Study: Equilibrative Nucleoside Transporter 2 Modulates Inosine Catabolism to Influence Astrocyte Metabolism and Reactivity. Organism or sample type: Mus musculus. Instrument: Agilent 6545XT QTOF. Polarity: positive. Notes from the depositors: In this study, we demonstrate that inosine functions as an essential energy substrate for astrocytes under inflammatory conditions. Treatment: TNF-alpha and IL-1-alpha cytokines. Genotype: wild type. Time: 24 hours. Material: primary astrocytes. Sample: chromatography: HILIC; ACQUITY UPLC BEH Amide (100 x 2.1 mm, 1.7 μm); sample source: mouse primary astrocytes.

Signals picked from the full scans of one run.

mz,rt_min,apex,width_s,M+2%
122.096,1.09,2.9e2,2,-
139.087,1.11,7.4e2,4,-
195.123,1.12,1.0e3,4,-
283.174,1.12,1.0e3,4,-
89.059,1.12,9.5e2,4,-
95.060,1.12,4.5e2,7,-
143.081,1.12,4.3e2,3,-
84.002,1.12,3.8e2,7,-
247.019,1.12,2.9e2,5,-
157.096,1.13,1.2e3,2,-
286.997,1.13,8.4e2,4,-
227.176,1.13,6.6e2,6,-
99.055,1.13,4.9e2,5,-
261.035,1.13,3.8e2,10,-
327.199,1.13,3.8e2,2,-
366.000,1.13,9.0e2,4,-
130.159,1.13,8.8e2,3,-
133.086,1.13,5.1e2,4,-
724.882,1.13,3.8e2,3,-
402.070,1.14,4.1e2,2,-
158.165,1.14,3.9e2,15,-
226.178,1.14,3.7e2,2,-
255.181,1.16,9.6e2,5,-
386.083,1.16,5.1e2,4,-
105.953,1.18,5.0e2,17,-
425.361,1.18,3.8e2,4,-
141.969,1.18,3.6e2,6,-
228.195,1.19,4.2e2,9,-
492.916,1.19,3.6e2,9,-
251.981,1.20,3.2e2,6,-
427.376,1.21,6.5e2,31,-
167.107,1.22,1.1e3,9,-
137.096,1.22,7.5e2,4,-
111.044,1.22,5.0e2,5,-
139.051,1.22,4.3e2,7,-
57.034,1.22,4.0e2,7,-
165.091,1.22,3.9e2,7,-
281.136,1.22,2.7e2,4,-
99.044,1.23,1.1e3,13,-
115.076,1.23,9.8e2,31,-
375.934,1.23,5.3e2,20,-
277.180,1.23,3.3e2,3,-
141.109,1.23,3.2e2,4,-
85.910,1.23,2.5e2,5,-
59.049,1.23,1.1e3,7,-
101.040,1.23,5.6e2,4,-
55.989,1.23,4.4e2,5,-
391.908,1.23,3.5e2,4,-
218.210,1.23,3.3e2,3,-
389.911,1.23,3.0e2,3,-
121.101,1.24,1.2e3,7,-
317.174,1.24,7.2e2,3,-
93.070,1.24,6.3e2,45,-
239.127,1.24,4.6e2,7,-
240.196,1.24,4.1e2,3,-
485.964,1.24,3.9e2,2,-
149.096,1.24,3.4e2,6,-
490.919,1.24,3.4e2,5,-
135.117,1.24,3.2e2,6,-
81.070,1.25,1.3e3,6,-
95.086,1.25,1.2e3,9,-
79.054,1.25,1.2e3,5,-
139.972,1.25,8.2e2,6,-
141.090,1.25,7.1e2,9,-
178.121,1.25,6.8e2,5,-
183.101,1.25,6.1e2,33,-
373.936,1.25,4.8e2,20,-
157.943,1.25,4.4e2,6,-
147.091,1.25,4.1e2,2,-
208.169,1.25,3.6e2,4,-
251.125,1.25,3.2e2,6,-
193.121,1.25,3.1e2,4,-
70.995,1.25,3.0e2,4,-
111.080,1.26,9.9e2,6,-
288.288,1.26,9.4e2,7,-
461.042,1.26,6.8e2,4,-
88.112,1.26,6.5e2,4,-
226.157,1.26,6.3e2,5,-
159.059,1.26,5.7e2,4,-
182.153,1.26,5.4e2,4,-
180.102,1.26,4.9e2,8,-
178.873,1.26,4.0e2,2,-
205.134,1.26,3.9e2,3,-
203.976,1.26,3.8e2,5,-
166.060,1.26,3.6e2,5,-
224.200,1.26,3.4e2,4,-
204.138,1.26,3.3e2,4,-
255.194,1.26,3.2e2,3,-
372.139,1.27,1.2e3,4,-
154.123,1.27,1.1e3,5,-
113.060,1.27,1.1e3,15,-
102.091,1.27,9.0e2,4,-
84.003,1.27,7.1e2,5,-
181.122,1.27,5.7e2,11,-
248.051,1.27,4.2e2,3,-
238.181,1.27,3.7e2,5,-
144.083,1.27,3.5e2,4,-
313.162,1.27,3.3e2,4,-
172.112,1.27,3.3e2,4,-
270.978,1.27,3.1e2,2,-
131.070,1.27,3.0e2,4,-
152.107,1.28,1.3e3,5,-
107.072,1.28,1.3e3,4,-
178.158,1.28,1.1e3,4,-
235.019,1.28,1.1e3,6,-
106.065,1.28,1.1e3,5,-
212.143,1.28,9.9e2,5,-
139.075,1.28,9.4e2,8,-
134.096,1.28,9.0e2,4,-
124.111,1.28,6.9e2,4,-
135.104,1.28,6.6e2,4,-
140.107,1.28,6.5e2,4,-
374.944,1.28,4.1e2,3,-
211.133,1.28,4.0e2,8,-
390.919,1.28,4.0e2,2,-
198.148,1.28,1.2e3,3,-
100.075,1.28,1.2e3,5,-
237.195,1.28,1.1e3,5,-
101.060,1.28,9.5e2,33,-
169.085,1.28,8.6e2,10,-
170.117,1.28,7.4e2,5,-
153.091,1.28,6.8e2,21,-
176.875,1.28,6.3e2,6,-
329.157,1.28,5.9e2,4,-
114.091,1.28,5.8e2,3,-
55.054,1.28,5.8e2,23,-
109.076,1.28,5.5e2,40,-
155.107,1.28,5.5e2,7,-
168.137,1.28,5.5e2,4,-
166.122,1.28,5.1e2,2,-
161.107,1.28,4.6e2,3,-
236.165,1.28,4.4e2,4,-
134.118,1.28,4.2e2,4,-
141.065,1.28,4.2e2,2,-
95.024,1.28,4.0e2,3,-
185.117,1.28,3.3e2,5,-
109.039,1.28,3.2e2,2,-
198.124,1.29,1.4e3,3,-
91.054,1.29,1.4e3,6,-
309.156,1.29,1.1e3,2,-
109.101,1.29,8.9e2,9,-
265.130,1.29,8.8e2,2,-
189.999,1.29,7.4e2,2,-
295.154,1.29,6.1e2,3,-
94.065,1.29,5.5e2,5,-
100.952,1.29,3.8e2,6,-
105.070,1.29,3.2e2,6,-
496.337,1.30,1.3e3,2,-
153.138,1.30,1.3e3,2,-
171.149,1.30,1.3e3,2,-
577.364,1.30,1.2e3,3,-
95.060,1.30,1.2e3,3,-
172.144,1.30,1.1e3,2,-
168.065,1.30,1.1e3,2,-
78.034,1.30,1.1e3,2,-
249.135,1.30,8.9e2,3,-
169.133,1.30,8.6e2,1,-
237.135,1.30,8.5e2,2,-
285.227,1.30,8.4e2,2,-
283.949,1.30,8.2e2,2,-
74.060,1.30,7.6e2,4,-
197.075,1.30,7.6e2,3,-
214.154,1.30,7.3e2,6,-
171.988,1.30,6.8e2,2,-
127.086,1.30,6.2e2,3,-
96.044,1.30,5.7e2,3,-
135.081,1.30,5.4e2,11,-
251.981,1.30,5.0e2,13,-
56.049,1.30,4.2e2,2,-
179.106,1.30,4.1e2,10,-
250.989,1.30,4.0e2,2,-
95.049,1.30,3.0e2,5,-
166.086,1.30,2.9e2,4,-
82.029,1.31,1.1e3,2,-
524.272,1.31,1.1e3,2,-
459.027,1.31,1.1e3,2,-
173.077,1.31,8.3e2,3,-
310.221,1.31,7.8e2,3,-
109.064,1.31,7.8e2,9,-
114.056,1.31,7.1e2,2,-
98.060,1.31,6.7e2,16,-
112.076,1.31,4.9e2,7,-
87.044,1.31,4.1e2,5,-
145.031,1.32,9.6e2,2,-
453.342,1.32,8.1e2,2,-
182.190,1.32,6.0e2,3,-
572.834,1.32,3.8e2,2,-
812.500,1.33,1.3e3,2,-
474.636,1.33,1.2e3,2,-
459.627,1.33,1.1e3,2,-
285.097,1.33,9.3e2,4,-
489.645,1.33,6.9e2,2,-
517.818,1.33,6.9e2,2,-
533.672,1.33,6.3e2,2,-
835.015,1.33,6.2e2,2,-
539.830,1.33,5.6e2,2,-
594.848,1.33,4.8e2,2,-
290.930,1.33,4.7e2,2,-
473.791,1.33,4.6e2,2,-
495.805,1.33,4.4e2,2,-
